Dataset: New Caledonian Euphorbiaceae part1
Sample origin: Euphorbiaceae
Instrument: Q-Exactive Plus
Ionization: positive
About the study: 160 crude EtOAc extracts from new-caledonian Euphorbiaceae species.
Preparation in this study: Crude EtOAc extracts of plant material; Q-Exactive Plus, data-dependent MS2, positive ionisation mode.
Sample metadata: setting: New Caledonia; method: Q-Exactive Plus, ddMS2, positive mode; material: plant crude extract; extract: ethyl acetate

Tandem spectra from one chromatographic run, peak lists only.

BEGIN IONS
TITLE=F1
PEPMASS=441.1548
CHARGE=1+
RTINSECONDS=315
373.0917 100
343.0447 57
358.0682 33
340.0575 12
374.0949 11
312.0628 8
344.0478 7
357.0611 7
359.0728 4
297.0385 2
69.0704 2
107.0856 1
END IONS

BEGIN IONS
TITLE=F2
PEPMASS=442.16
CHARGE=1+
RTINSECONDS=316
373.0914 100
343.0445 78
374.0947 40
358.0678 37
344.0481 22
340.0571 15
359.0711 14
312.0630 9
357.0597 8
297.0392 5
341.0610 5
375.0966 5
345.0494 3
95.0855 2
END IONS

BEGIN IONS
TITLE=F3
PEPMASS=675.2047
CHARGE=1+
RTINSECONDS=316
675.2032 100
328.0916 95
370.1019 69
615.1801 26
329.0958 8
236.8386 6
554.2144 6
235.0914 6
72.0827 5
73.8964 5
394.8647 5
275.9015 5
END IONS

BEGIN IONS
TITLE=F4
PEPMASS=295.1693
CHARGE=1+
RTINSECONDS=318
225.0908 100
197.0959 48
295.1694 11
55.0549 10
83.0860 10
226.0943 8
211.1110 6
198.0992 5
267.1740 4
280.1453 3
223.1116 3
179.0853 2
239.1069 2
69.0703 2
END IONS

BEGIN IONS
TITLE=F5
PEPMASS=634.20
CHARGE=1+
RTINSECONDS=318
634.1973 100
463.0993 22
464.1029 7
END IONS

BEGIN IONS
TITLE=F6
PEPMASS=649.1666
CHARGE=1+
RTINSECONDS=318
193.0495 100
529.1500 56
515.1330 35
487.1381 20
423.1064 17
149.0599 15
589.1696 15
469.1269 9
501.1530 6
539.1309 6
179.0703 6
427.1166 6
455.1134 5
529.0830 4
END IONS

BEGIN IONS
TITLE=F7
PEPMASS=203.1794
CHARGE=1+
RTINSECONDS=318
203.1793 100
147.1167 85
95.0859 69
109.1014 64
133.1011 39
119.0856 38
105.0701 35
81.0704 34
107.0858 29
161.1324 26
121.1012 20
69.0704 17
175.1481 13
93.0703 13
END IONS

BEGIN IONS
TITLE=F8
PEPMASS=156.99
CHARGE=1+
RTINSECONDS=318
115.9643 100
74.9381 30
125.0026 22
133.9746 20
106.9922 17
92.9485 11
97.0080 7
78.9975 3
116.9728 2
110.0716 2
72.9377 1
113.9639 1
126.9556 1
114.9665 1
END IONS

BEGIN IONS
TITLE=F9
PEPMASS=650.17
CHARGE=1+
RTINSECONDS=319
193.0495 100
529.1488 48
515.1359 46
149.0598 20
487.1405 18
530.1478 17
335.0537 10
469.1288 9
377.0628 8
423.1050 8
230.2798 5
58.9199 5
194.0530 5
120.0548 5
END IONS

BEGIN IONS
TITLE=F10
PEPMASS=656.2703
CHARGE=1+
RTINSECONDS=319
441.1172 100
533.1792 39
551.1884 32
381.0961 29
473.1611 28
491.1706 27
593.1989 26
179.0707 12
505.1831 12
423.1085 11
445.1642 7
534.1860 6
455.1492 6
363.0869 6
END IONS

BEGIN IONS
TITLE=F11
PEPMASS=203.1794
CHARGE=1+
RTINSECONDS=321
203.1793 100
95.0859 55
147.1167 52
109.1014 37
107.0857 33
81.0703 23
133.1011 23
121.1012 20
161.1322 17
119.0856 17
105.0701 17
93.0702 12
175.1481 9
69.0704 7
END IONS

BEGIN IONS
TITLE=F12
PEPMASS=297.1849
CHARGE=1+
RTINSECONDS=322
297.1848 100
282.1613 62
213.0910 21
69.0705 18
227.1066 18
229.1224 14
185.0960 12
241.1221 12
215.1067 10
201.0908 10
267.1378 10
225.1270 9
83.0860 8
255.1377 7
END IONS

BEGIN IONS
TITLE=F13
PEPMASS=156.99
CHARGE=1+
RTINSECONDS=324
115.9643 100
74.9381 30
125.0026 21
133.9747 21
106.9922 15
92.9485 10
97.0079 6
116.9726 4
78.9975 3
110.0715 2
126.9555 1
113.9638 1
72.9377 1
156.9904 1
END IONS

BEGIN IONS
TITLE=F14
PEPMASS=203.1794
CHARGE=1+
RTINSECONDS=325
203.1792 100
95.0858 49
147.1167 49
109.1014 33
107.0857 32
81.0703 26
133.1011 21
121.1013 18
119.0857 16
161.1324 15
105.0701 14
93.0702 10
175.1483 7
69.0704 6
END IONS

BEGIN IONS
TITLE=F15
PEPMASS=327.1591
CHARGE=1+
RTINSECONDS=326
243.1013 100
267.1378 29
269.1166 17
244.1052 10
309.1482 10
213.0902 8
266.1301 6
263.1427 6
281.1525 5
237.0904 5
294.1246 5
249.1266 5
235.1125 4
252.1151 4
END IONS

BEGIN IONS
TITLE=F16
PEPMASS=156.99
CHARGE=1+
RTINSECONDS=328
115.9642 100
74.9380 30
133.9745 20
125.0025 17
106.9921 13
92.9484 11
97.0079 6
78.9975 3
116.9725 3
110.0714 2
113.9638 2
156.9902 1
72.9377 1
126.9551 1
END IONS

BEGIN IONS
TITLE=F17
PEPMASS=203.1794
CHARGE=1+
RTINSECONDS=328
203.1794 100
147.1168 82
109.1014 58
95.0859 57
81.0704 42
133.1012 42
119.0857 37
105.0702 33
161.1324 30
107.0858 26
121.1013 21
69.0705 13
93.0702 10
135.1170 9
END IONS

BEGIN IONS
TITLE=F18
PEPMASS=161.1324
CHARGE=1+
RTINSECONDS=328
161.1324 100
105.0702 53
119.0857 52
133.1012 22
81.0704 13
93.0703 7
69.0705 5
91.0546 5
119.9572 4
55.0550 3
120.0889 3
106.0734 3
67.0548 3
95.0859 2
END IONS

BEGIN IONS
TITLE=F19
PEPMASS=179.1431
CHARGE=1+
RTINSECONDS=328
105.0702 100
161.1324 91
179.1430 78
85.0653 73
119.0857 32
81.0704 29
121.1013 21
135.1169 15
133.1012 12
95.0859 11
107.0858 10
93.0702 8
155.9746 8
162.1360 6
END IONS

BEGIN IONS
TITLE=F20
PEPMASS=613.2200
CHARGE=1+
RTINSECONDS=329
424.1107 100
534.1839 96
516.1732 72
474.1637 52
382.1004 38
423.1073 38
478.1215 36
535.1870 34
364.0896 32
179.0702 30
425.1129 27
456.1518 27
492.1747 24
517.1764 22
END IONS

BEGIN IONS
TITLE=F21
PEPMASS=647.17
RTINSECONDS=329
647.1735 100
629.1658 22
587.1545 21
419.1099 11
64.9751 9
436.1136 6
597.1364 5
463.0994 3
437.1212 2
630.1717 2
89.0601 2
323.8026 1
END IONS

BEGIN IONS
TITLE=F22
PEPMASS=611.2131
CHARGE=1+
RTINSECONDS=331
423.1073 100
533.1812 94
515.1702 58
473.1603 51
477.1185 42
381.0963 41
363.0854 35
179.0702 34
455.1500 25
491.1712 25
534.1845 18
459.1064 15
441.1185 12
487.1755 12
END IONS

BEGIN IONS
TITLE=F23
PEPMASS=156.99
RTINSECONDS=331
115.9642 100
74.9380 31
133.9746 20
125.0026 17
106.9922 14
92.9484 10
97.0079 6
116.9728 3
78.9975 2
156.9904 1
110.0715 1
113.9638 1
114.9664 1
72.9377 1
END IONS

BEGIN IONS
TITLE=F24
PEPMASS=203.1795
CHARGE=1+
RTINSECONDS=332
203.1793 100
147.1167 85
95.0858 58
109.1013 51
133.1011 40
105.0701 35
119.0856 35
81.0703 34
107.0858 32
161.1323 29
121.1013 26
93.0703 17
69.0705 15
175.1481 9
END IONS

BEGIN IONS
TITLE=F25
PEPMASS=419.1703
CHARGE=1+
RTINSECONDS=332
335.1487 100
377.1593 85
167.0702 84
359.1490 80
168.0780 45
345.1332 34
369.1337 33
373.1285 23
299.1276 23
192.0778 22
344.1260 21
354.1092 20
355.1166 20
327.1215 19
END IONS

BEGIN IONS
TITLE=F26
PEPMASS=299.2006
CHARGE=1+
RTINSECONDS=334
213.1274 100
211.1118 59
173.0961 55
187.1115 49
199.1109 33
281.1898 25
95.0858 24
109.1014 21
299.1998 19
225.1270 18
214.1306 17
81.0705 16
121.1015 11
159.0805 11
END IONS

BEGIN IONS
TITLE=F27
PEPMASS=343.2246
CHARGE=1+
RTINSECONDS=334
343.2242 100
206.0914 32
282.2784 15
240.2321 9
163.0727 7
133.1008 2
326.3062 2
109.1015 1
95.0857 1
121.1010 1
107.0860 1
207.0958 1
81.0705 1
232.9470 1
END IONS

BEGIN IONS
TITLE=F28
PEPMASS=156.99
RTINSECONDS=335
115.9642 100
74.9381 31
133.9746 21
125.0026 16
106.9922 12
92.9485 11
97.0079 5
116.9726 3
78.9975 2
110.0714 2
64.0777 1
156.9901 1
72.9377 1
113.9638 1
END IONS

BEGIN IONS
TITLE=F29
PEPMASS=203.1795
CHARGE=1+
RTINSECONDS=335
203.1791 100
147.1165 86
81.0703 63
133.1010 49
95.0857 48
109.1012 44
161.1322 40
119.0855 37
105.0700 33
107.0856 30
121.1011 22
135.1166 12
69.0704 11
93.0701 10
END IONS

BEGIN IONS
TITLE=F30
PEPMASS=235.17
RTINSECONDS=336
235.1690 100
179.1065 43
57.0705 34
180.1103 3
189.1634 2
123.0439 2
95.0858 2
133.1013 2
93.0700 2
119.0858 2
219.1372 1
81.0703 1
107.0854 1
109.1012 1
END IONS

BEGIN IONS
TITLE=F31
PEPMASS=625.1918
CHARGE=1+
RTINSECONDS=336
529.1493 100
473.0862 43
377.0654 42
469.1277 40
487.1413 23
530.1538 16
169.0491 15
575.1541 14
183.0653 13
179.0702 12
547.1590 10
441.1340 10
501.1563 9
565.1695 9
END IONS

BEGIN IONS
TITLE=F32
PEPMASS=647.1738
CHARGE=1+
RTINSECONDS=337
647.1724 100
629.1594 24
587.1534 24
419.1096 16
65.9770 10
588.1566 6
147.1535 4
119.0862 4
137.9123 3
END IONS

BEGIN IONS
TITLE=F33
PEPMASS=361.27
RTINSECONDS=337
109.1013 100
127.1117 55
95.0859 54
203.1795 45
121.1011 37
107.0858 33
63.9071 33
189.1638 27
187.1483 23
133.1010 22
81.0703 22
83.0861 21
135.1167 20
123.1167 20
END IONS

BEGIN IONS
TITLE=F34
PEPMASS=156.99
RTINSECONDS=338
115.9642 100
74.9381 31
133.9746 20
125.0026 16
106.9922 12
92.9485 10
97.0079 5
78.9975 2
116.9731 2
110.0716 2
156.9905 1
72.9377 1
113.9640 1
END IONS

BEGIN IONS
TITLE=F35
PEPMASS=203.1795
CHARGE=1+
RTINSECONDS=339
203.1793 100
147.1167 95
95.0859 59
81.0703 49
109.1014 47
133.1012 44
119.0856 39
107.0858 37
105.0701 35
161.1323 33
121.1012 23
93.0702 15
69.0705 13
123.1169 11
END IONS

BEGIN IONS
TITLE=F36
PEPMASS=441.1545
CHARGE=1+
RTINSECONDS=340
373.0916 100
343.0446 40
357.0602 30
340.0575 28
358.0679 24
339.0500 14
374.0948 12
312.0626 6
341.0627 4
344.0480 4
325.0335 4
359.0705 3
95.0857 3
107.0857 2
END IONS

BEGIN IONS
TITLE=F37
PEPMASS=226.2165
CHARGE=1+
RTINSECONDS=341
69.0704 100
83.0859 67
97.1016 61
95.0859 34
191.1793 34
111.1170 32
57.0706 32
135.1168 30
121.1011 29
71.0861 28
100.0759 28
226.2164 28
55.0549 28
109.1013 26
END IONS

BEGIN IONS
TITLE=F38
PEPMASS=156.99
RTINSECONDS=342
115.9641 100
74.9380 31
133.9745 20
125.0025 13
106.9921 10
92.9484 10
97.0079 4
116.9729 2
78.9974 2
156.9903 1
110.0714 1
72.9376 1
113.9638 1
END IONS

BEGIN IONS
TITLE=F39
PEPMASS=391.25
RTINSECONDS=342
149.0231 100
391.2459 28
71.0860 14
57.0706 10
150.0265 2
109.1013 1
END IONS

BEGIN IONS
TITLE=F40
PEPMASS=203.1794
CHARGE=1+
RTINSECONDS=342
203.1791 100
147.1166 83
95.0858 54
109.1013 45
133.1010 42
107.0857 36
81.0703 34
119.0856 32
105.0700 29
161.1321 25
121.1012 21
93.0702 15
123.1168 11
84.9600 11
END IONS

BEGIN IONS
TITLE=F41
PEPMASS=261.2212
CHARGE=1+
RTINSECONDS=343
93.0701 100
121.1012 88
107.0857 78
135.1167 74
81.0702 70
95.0858 69
261.2211 69
243.2103 66
149.1322 57
79.0546 52
67.0548 50
163.1479 46
109.1015 35
145.1010 35
END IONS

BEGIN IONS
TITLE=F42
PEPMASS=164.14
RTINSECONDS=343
164.1432 100
113.9638 58
72.9376 14
131.9742 14
90.9480 6
81.0704 3
100.0245 2
95.0858 2
107.0858 2
121.1014 2
93.0703 2
55.9351 1
140.9842 1
133.9537 1
END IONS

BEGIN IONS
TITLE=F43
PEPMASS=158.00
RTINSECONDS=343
115.9643 100
125.0026 74
117.9597 59
106.9922 55
74.9381 35
97.0079 22
128.9508 21
133.9747 20
76.9335 17
55.9351 16
92.9485 13
135.9699 11
78.9975 10
135.9453 10
END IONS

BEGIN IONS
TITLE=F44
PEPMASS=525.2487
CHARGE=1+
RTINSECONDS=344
273.1118 100
209.0807 56
263.1276 28
191.0701 9
274.1147 8
247.0963 7
221.1169 5
245.1174 5
210.0836 4
237.1122 3
427.1738 3
231.1012 2
264.1307 2
258.0885 2
END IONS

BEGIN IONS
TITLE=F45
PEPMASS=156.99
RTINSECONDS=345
115.9642 100
74.9380 30
133.9745 21
125.0025 13
106.9922 11
92.9484 11
97.0079 4
116.9730 2
78.9974 2
156.9904 2
110.0713 1
72.9376 1
END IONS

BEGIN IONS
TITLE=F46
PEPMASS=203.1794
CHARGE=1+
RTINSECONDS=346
147.1166 100
105.0701 77
203.1792 77
95.0858 45
109.1013 44
133.1011 44
119.0856 37
81.0703 28
161.1323 27
107.0858 24
175.1479 20
121.1012 19
69.0704 15
91.0546 12
END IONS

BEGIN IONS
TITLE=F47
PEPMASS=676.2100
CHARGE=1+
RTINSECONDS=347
676.2077 100
463.0994 19
615.1810 16
464.1007 12
616.1832 5
617.1938 4
647.5755 4
104.0757 3
613.9277 3
637.4928 3
387.8568 3
628.6708 3
429.1091 3
219.0696 3
END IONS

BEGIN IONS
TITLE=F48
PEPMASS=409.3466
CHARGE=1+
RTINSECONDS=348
203.1792 100
95.0858 72
177.1636 70
149.1323 67
205.1586 58
107.0857 57
121.1012 54
109.1013 40
175.1480 38
163.1478 37
189.1636 35
147.1165 34
81.0703 31
133.1011 28
END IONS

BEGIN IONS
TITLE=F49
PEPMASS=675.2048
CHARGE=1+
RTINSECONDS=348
675.2040 100
615.1841 14
463.0992 11
616.1858 2
605.6086 1
211.8937 1
122.8882 1
END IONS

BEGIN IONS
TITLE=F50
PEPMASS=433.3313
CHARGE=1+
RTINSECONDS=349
191.1792 100
95.0858 48
147.1165 38
133.1010 37
189.1635 33
109.1014 33
135.1166 32
107.0856 30
121.1012 29
125.0960 29
119.0856 26
149.1321 20
81.0703 19
163.1477 18
END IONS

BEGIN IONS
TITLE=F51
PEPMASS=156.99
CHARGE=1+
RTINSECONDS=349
115.9642 100
74.9380 30
133.9746 19
125.0025 11
92.9484 9
106.9922 8
97.0079 3
116.9731 2
110.0713 1
156.9905 1
78.9974 1
113.9638 1
END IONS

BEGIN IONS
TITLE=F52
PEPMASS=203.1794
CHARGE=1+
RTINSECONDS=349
203.1794 100
147.1167 94
133.1012 59
105.0701 58
95.0858 54
109.1014 49
119.0857 40
107.0858 33
161.1325 32
81.0704 31
121.1012 24
175.1482 16
69.0704 14
93.0703 12
END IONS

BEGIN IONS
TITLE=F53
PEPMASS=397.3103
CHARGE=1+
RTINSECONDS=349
125.0961 100
133.1012 73
95.0859 68
121.1012 53
147.1167 51
107.0857 47
109.1014 46
135.1168 42
119.0857 40
161.1324 36
191.1793 31
189.1636 30
81.0703 28
159.1166 28
END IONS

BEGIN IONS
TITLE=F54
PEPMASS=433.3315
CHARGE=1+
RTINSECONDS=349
191.1793 100
95.0859 47
147.1168 40
133.1012 37
121.1012 34
109.1014 34
189.1638 31
135.1168 31
107.0858 30
125.0961 29
119.0856 28
192.1827 27
149.1325 21
81.0704 17
END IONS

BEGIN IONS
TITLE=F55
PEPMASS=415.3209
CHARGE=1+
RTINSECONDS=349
95.0859 100
133.1012 97
109.1014 82
147.1167 76
121.1013 74
125.0962 74
191.1793 69
135.1168 65
107.0858 59
167.1065 54
119.0856 49
81.0704 43
175.1480 43
101.0600 42
END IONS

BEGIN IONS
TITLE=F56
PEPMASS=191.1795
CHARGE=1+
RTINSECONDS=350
191.1794 100
135.1169 90
121.1014 67
109.1015 64
95.0860 60
149.1325 45
107.0858 41
69.0705 25
93.0704 20
83.0860 17
81.0704 12
97.1015 9
57.0708 7
123.1170 7
END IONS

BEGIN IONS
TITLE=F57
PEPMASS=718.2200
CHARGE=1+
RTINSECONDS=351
370.1023 100
371.1056 25
718.2170 9
251.0668 6
657.1925 3
311.0882 2
372.1084 2
597.1753 2
598.1766 2
END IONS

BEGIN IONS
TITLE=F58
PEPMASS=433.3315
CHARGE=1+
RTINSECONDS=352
191.1791 100
95.0859 50
133.1010 37
147.1166 31
107.0858 30
125.0959 29
189.1637 28
135.1167 28
119.0855 27
121.1011 26
109.1013 26
149.1325 22
81.0702 21
163.1483 18
END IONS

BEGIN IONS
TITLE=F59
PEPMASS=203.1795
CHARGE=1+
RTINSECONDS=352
203.1793 100
147.1167 82
95.0859 60
133.1011 48
109.1014 42
105.0701 41
119.0856 36
107.0858 32
161.1324 31
81.0703 30
121.1013 23
93.0702 12
69.0704 12
123.1169 10
END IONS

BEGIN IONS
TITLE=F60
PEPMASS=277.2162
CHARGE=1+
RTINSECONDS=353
93.0702 100
107.0857 56
81.0703 44
79.0546 42
235.1690 42
135.1167 40
121.1012 35
95.0858 29
67.0548 24
149.1324 20
69.0704 18
119.0855 17
147.1167 16
55.0549 15
END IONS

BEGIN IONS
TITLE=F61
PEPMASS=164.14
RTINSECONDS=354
164.1432 100
113.9638 56
72.9376 14
131.9742 12
90.9481 6
100.0243 2
107.0855 2
135.1041 1
115.9430 1
133.9532 1
121.1013 1
55.9351 1
84.9601 1
154.9898 1
END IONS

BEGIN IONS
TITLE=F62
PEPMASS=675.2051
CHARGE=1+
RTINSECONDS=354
675.2042 100
505.1103 16
615.1846 4
506.1133 1
463.0975 1
151.1318 1
262.7084 1
309.9435 1
469.3250 1
80.9441 1
END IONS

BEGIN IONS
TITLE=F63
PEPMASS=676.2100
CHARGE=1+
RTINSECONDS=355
676.2074 100
505.1109 30
506.1131 11
615.1848 7
616.1899 4
463.1022 2
507.1173 1
279.2050 1
464.1036 1
391.1402 1
244.2999 1
169.8477 1
508.8845 1
237.9188 1
END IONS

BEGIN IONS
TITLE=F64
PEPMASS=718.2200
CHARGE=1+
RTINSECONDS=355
370.1021 100
371.1057 25
718.2187 13
657.1920 6
251.0679 4
658.1935 4
235.0935 4
310.0801 4
597.1709 3
311.0875 3
598.1733 1
505.1093 1
END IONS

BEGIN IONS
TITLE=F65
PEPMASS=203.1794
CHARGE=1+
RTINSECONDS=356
203.1794 100
147.1167 90
133.1012 45
81.0704 43
105.0702 42
95.0859 35
119.0857 32
109.1014 28
161.1325 25
107.0858 24
121.1013 22
69.0705 15
93.0702 11
148.1198 7
END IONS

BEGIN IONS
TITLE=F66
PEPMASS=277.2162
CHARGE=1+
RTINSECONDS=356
93.0703 100
81.0703 80
67.0548 74
107.0858 69
69.0705 64
81.0340 63
79.0547 56
95.0495 55
277.2158 46
95.0858 41
105.0701 34
151.1115 33
121.1013 32
133.1012 31
END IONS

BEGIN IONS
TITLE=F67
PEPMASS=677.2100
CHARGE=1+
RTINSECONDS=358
677.2072 100
515.3194 54
616.1836 7
516.3206 5
617.1854 2
515.2429 2
377.8712 1
98.0984 1
321.2976 1
472.1919 1
146.1397 1
END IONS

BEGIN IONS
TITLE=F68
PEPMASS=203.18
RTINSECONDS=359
203.1795 100
147.1168 84
95.0859 46
133.1012 38
109.1014 35
105.0701 29
119.0857 29
107.0858 28
81.0704 26
121.1013 23
161.1325 19
93.0703 13
84.9601 12
69.0704 11
END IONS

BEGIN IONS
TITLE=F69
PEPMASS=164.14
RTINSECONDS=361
164.1433 100
113.9639 60
72.9377 16
131.9742 15
90.9480 7
107.0858 3
100.0246 2
99.9483 2
95.0858 1
133.9536 1
115.9433 1
93.0702 1
140.9723 1
55.9350 1
END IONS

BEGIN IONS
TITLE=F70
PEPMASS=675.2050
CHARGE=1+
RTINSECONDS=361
675.2041 100
505.1100 16
615.1849 5
506.1133 3
616.1871 1
65.0040 1
258.7141 1
52.0308 1
103.0556 1
END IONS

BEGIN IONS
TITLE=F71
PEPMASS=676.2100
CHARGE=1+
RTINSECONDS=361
676.2076 100
505.1102 38
506.1139 15
615.1845 7
616.1890 4
507.1190 1
463.1058 1
235.0939 1
615.0046 1
END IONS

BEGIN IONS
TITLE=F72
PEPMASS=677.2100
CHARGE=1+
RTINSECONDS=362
677.2102 100
506.1142 29
616.1872 9
507.1181 9
505.1104 9
617.1890 3
333.4139 1
END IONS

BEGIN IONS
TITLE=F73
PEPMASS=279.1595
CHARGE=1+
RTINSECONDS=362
149.0233 100
57.0706 25
81.0703 13
67.0548 9
95.0859 9
223.1115 8
109.1013 7
93.0702 7
211.1116 6
261.1639 5
107.0856 5
150.0266 4
69.0706 4
121.1012 4
END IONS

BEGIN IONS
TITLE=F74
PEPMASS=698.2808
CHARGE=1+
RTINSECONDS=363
533.1806 100
423.1072 72
515.1700 60
473.1596 32
381.0966 28
179.0701 27
593.2009 24
363.0857 20
534.1866 14
441.1165 14
455.1486 14
477.1185 12
575.1913 12
501.1524 10
END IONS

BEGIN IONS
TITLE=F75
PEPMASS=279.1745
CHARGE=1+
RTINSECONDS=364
223.1117 100
211.1116 86
261.1636 75
237.1274 48
195.1169 44
149.0233 44
235.1480 43
279.1743 43
221.1320 43
219.1169 33
221.0966 29
246.1404 25
236.1194 21
218.1087 19
END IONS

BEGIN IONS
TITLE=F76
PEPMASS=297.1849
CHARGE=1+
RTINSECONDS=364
211.1113 100
210.1041 46
195.0805 33
81.0704 16
69.0705 15
261.1638 15
57.0704 15
109.1014 14
83.0859 12
196.0842 12
95.0858 12
212.1145 11
221.1317 9
97.1014 9
END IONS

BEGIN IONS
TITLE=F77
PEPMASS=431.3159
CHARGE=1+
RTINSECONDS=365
123.1169 100
147.1166 35
109.1014 28
271.1693 26
413.3062 23
95.0860 23
133.1012 20
81.0705 20
121.1014 19
125.0963 18
201.1637 17
64.9513 17
151.1118 17
107.0858 16
END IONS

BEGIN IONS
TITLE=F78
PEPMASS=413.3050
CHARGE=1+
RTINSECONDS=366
123.1169 100
147.1167 64
125.0960 46
109.1013 40
219.1740 37
135.0804 33
119.0857 32
161.1320 32
95.0858 30
81.0703 29
133.1010 28
151.1115 28
135.1167 26
107.0856 26
END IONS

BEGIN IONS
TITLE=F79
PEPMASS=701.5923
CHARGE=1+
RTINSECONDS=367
109.1013 100
95.0858 41
123.1168 40
121.1012 38
113.0962 38
69.0704 32
135.1167 31
149.1324 29
107.0858 18
151.1480 18
137.1322 18
163.1476 18
83.0859 16
81.0703 13
END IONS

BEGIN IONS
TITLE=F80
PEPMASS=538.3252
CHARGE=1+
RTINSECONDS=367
425.2408 100
538.3256 37
354.2037 29
426.2438 15
336.1932 14
112.0369 10
379.2349 5
355.2055 3
354.2457 2
188.1408 1
407.2284 1
337.1978 1
END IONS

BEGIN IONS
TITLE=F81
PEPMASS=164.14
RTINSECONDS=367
164.1432 100
113.9638 59
72.9377 16
131.9742 14
90.9481 7
119.0855 3
137.0595 3
147.0804 3
137.0958 2
107.0857 2
115.9430 2
133.9536 2
100.0247 2
135.1041 2
END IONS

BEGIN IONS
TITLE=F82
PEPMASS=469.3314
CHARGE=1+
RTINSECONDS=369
189.1636 100
423.3260 90
95.0858 85
469.3307 70
424.3292 66
217.1587 54
233.1531 40
175.1480 35
64.0770 33
119.0855 31
187.1479 30
205.1582 26
190.1671 26
271.2060 25
END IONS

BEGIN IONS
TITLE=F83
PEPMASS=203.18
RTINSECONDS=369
203.1793 100
147.1167 88
95.0859 51
133.1011 51
81.0704 35
109.1013 35
105.0701 31
119.0856 30
107.0857 28
161.1322 25
121.1012 17
84.9602 16
69.0705 14
93.0702 13
END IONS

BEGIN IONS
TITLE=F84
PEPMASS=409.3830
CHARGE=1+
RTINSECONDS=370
95.0860 100
109.1014 92
81.0704 88
107.0858 57
121.1013 57
123.1169 56
135.1169 56
69.0705 45
149.1324 41
161.1328 33
119.0858 33
83.0861 30
93.0703 29
137.1324 28
END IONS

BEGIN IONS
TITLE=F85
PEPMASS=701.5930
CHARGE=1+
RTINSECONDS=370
109.1014 100
123.1169 41
95.0859 37
121.1013 37
135.1168 33
69.0704 30
113.0964 29
149.1324 21
137.1323 20
107.0858 17
151.1478 17
83.0860 16
163.1482 15
81.0704 14
END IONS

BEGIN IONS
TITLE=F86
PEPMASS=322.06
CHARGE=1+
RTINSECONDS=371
322.0557 100
306.0288 27
307.0320 7
278.0335 6
308.0263 6
233.0364 4
289.0255 2
END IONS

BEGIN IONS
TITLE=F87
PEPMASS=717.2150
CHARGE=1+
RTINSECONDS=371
717.2139 100
657.1926 10
699.1998 8
370.1005 7
521.0992 6
351.7278 5
71.9383 5
78.9703 5
121.1007 5
243.8838 4
125.0248 4
END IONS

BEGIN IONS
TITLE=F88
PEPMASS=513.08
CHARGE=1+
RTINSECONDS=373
265.9959 100
242.9798 74
247.9851 63
399.0014 52
224.9691 41
343.0114 13
400.0051 9
333.0272 8
361.0222 8
267.0002 8
315.0165 7
252.9659 6
165.0546 5
293.9909 5
END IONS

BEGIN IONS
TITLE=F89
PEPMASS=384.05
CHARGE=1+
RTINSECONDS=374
157.0414 100
319.0732 63
327.0179 29
291.0791 27
311.9951 26
277.0616 23
287.0467 21
159.0384 20
320.0773 20
329.0150 19
313.9925 16
323.0231 16
321.0699 15
256.1090 15
END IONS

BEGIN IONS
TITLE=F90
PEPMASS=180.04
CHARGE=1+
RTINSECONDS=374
177.0182 100
180.0370 82
178.0216 18
116.9721 9
151.0389 3
95.0494 3
155.9746 2
123.0443 2
81.0338 2
109.0286 2
END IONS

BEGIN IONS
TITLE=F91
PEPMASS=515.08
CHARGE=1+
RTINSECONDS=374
267.9910 100
244.9748 84
249.9803 72
400.9976 55
226.9640 43
242.9793 24
265.9951 23
400.0044 21
266.9986 18
247.9855 17
483.3434 15
243.9837 14
224.9691 14
295.9865 12
END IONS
